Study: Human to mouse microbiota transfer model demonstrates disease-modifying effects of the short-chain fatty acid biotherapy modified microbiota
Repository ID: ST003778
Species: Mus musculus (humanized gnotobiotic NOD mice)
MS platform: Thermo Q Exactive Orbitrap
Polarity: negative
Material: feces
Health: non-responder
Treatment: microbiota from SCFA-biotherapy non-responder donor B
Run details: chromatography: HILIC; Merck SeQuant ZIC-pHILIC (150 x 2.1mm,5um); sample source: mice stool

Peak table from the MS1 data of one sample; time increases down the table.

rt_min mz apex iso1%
27.12 98.025 6.6e5 -
27.12 166.984 4.0e5 -
27.12 114.020 3.5e5 -
27.12 171.139 3.0e5 -
27.12 96.009 2.8e5 -
27.12 138.031 2.6e5 -
27.14 208.934 1.4e6 -
27.14 98.967 7.3e5 -
27.14 313.931 5.9e5 23
27.14 210.931 5.8e5 -
27.14 121.029 4.1e5 -
27.14 150.938 2.8e5 -
27.14 126.056 2.6e5 -
27.15 235.953 1.9e6 -
27.15 334.896 1.1e6 14
27.15 258.916 1.1e6 11
27.15 113.036 6.4e5 -
27.15 232.924 4.3e5 -
27.15 286.912 3.0e5 -
27.15 101.024 3.0e5 -
27.15 257.919 2.8e5 -
27.17 172.958 1.7e6 -
27.17 95.980 1.5e6 -
27.17 254.882 6.2e5 -
27.17 252.884 6.0e5 -
27.17 125.035 6.0e5 6
27.17 154.947 5.6e5 -
27.17 99.020 5.4e5 -
27.17 111.020 4.8e5 -
27.17 92.025 4.4e5 -
27.17 108.020 3.6e5 -
27.17 134.973 3.0e5 -
27.17 152.046 2.9e5 -
27.18 122.036 7.1e5 -
27.18 107.025 5.1e5 -
27.18 137.035 4.0e5 -
27.18 276.931 3.6e5 -
27.18 140.046 3.5e5 -
27.18 102.056 2.7e5 -
27.18 113.072 2.5e5 -
27.22 198.954 3.0e5 -
27.23 127.051 3.4e5 -
27.23 115.051 2.5e5 -
27.25 109.041 1.4e6 -
27.25 136.051 8.7e5 9
27.25 148.051 5.5e5 -
27.25 97.041 4.7e5 -
27.25 121.041 3.4e5 -
27.25 111.056 3.2e5 -
27.25 150.067 3.0e5 -
27.26 106.041 2.2e6 6
27.26 134.036 4.9e5 -
27.26 124.051 4.2e5 -
27.26 91.030 4.0e5 -
27.26 110.036 3.6e5 -
27.26 163.062 3.4e5 -
27.26 107.036 3.0e5 -
27.26 123.056 2.8e5 -
27.26 145.052 2.7e5 -
27.26 130.041 2.6e5 -
27.28 199.170 1.5e6 -
27.28 120.057 2.5e5 -
27.31 376.993 3.2e5 29
27.32 250.993 4.4e5 -
27.34 162.329 1.7e6 19
27.34 568.957 5.8e5 -
27.34 188.981 5.3e5 -
27.34 307.004 4.7e5 -
27.34 224.005 4.3e5 -
27.34 283.975 4.1e5 -
27.34 159.976 3.6e5 -
27.34 222.991 2.5e5 -
27.35 167.035 6.0e5 -
27.35 224.340 5.8e5 -
27.35 132.057 3.6e5 -
27.35 138.020 2.6e5 -
27.37 96.960 5.2e5 -
27.37 94.993 3.8e5 -
27.39 204.333 1.2e6 5
27.39 243.996 3.5e5 -
27.39 206.047 2.5e5 -
27.39 204.999 2.5e5 23
27.40 495.323 5.2e5 30
27.40 115.076 3.1e5 -
27.42 274.181 3.1e5 -
27.43 221.155 2.2e6 -
27.43 292.192 1.2e6 20
27.43 265.148 6.4e5 15
27.43 204.668 4.3e5 -
27.43 246.150 4.3e5 18
27.43 531.255 4.1e5 34
27.43 713.473 4.0e5 -
27.43 276.197 3.7e5 -
27.43 507.027 3.0e5 -
27.43 160.077 2.9e5 -
27.45 235.121 2.3e6 14
27.45 235.170 1.1e6 -
27.45 220.147 5.8e5 -
27.45 288.156 4.6e5 -
27.45 254.008 2.5e5 -
27.46 237.124 7.3e5 21
27.48 253.010 1.9e6 27
27.48 261.137 3.4e5 -
27.48 187.993 3.3e5 -
27.48 214.984 2.6e5 -
27.48 490.873 2.5e5 -
27.49 473.310 7.4e5 25
27.51 205.159 1.3e6 17
27.51 381.203 6.1e5 27
27.51 244.005 5.3e5 -
27.51 233.154 4.2e5 -
27.51 222.158 4.2e5 -
27.51 699.477 3.0e5 47
27.52 761.477 4.4e5 -
27.52 200.174 2.5e5 -
27.54 250.145 5.0e5 -
27.54 96.970 4.3e5 -
27.54 103.040 3.5e5 -
27.54 91.022 2.6e5 -
27.55 159.084 3.3e5 -
27.58 96.960 2.7e5 -
27.68 94.993 2.7e5 -
27.97 106.041 9.8e5 -
28.25 106.041 1.8e6 -
28.25 107.036 4.2e5 -
28.26 537.287 5.1e5 -
28.34 106.041 2.2e6 -
28.34 535.288 1.4e6 28
28.34 109.041 4.3e5 -
28.51 106.041 1.2e6 -
28.60 204.333 6.5e5 31
28.62 150.002 1.1e6 9
28.63 162.329 6.1e5 16
28.63 244.005 4.4e5 23
28.85 106.041 1.8e6 7
28.85 107.036 3.1e5 -
29.03 167.932 3.2e5 -
29.11 146.966 1.5e6 -
29.38 96.970 2.8e5 -
29.59 106.041 2.0e6 5
29.59 109.041 3.8e5 -
29.59 107.036 3.6e5 -
30.11 107.036 3.3e5 -
30.85 109.041 6.4e5 -
30.85 107.036 4.6e5 -
30.85 132.057 3.7e5 -
30.85 136.051 3.6e5 -
30.85 145.052 3.2e5 -
30.85 91.030 3.1e5 -
30.85 163.062 2.9e5 -
30.87 96.970 2.6e5 -
31.30 132.057 2.8e5 -
31.69 106.041 1.5e6 -
31.69 107.036 2.9e5 -
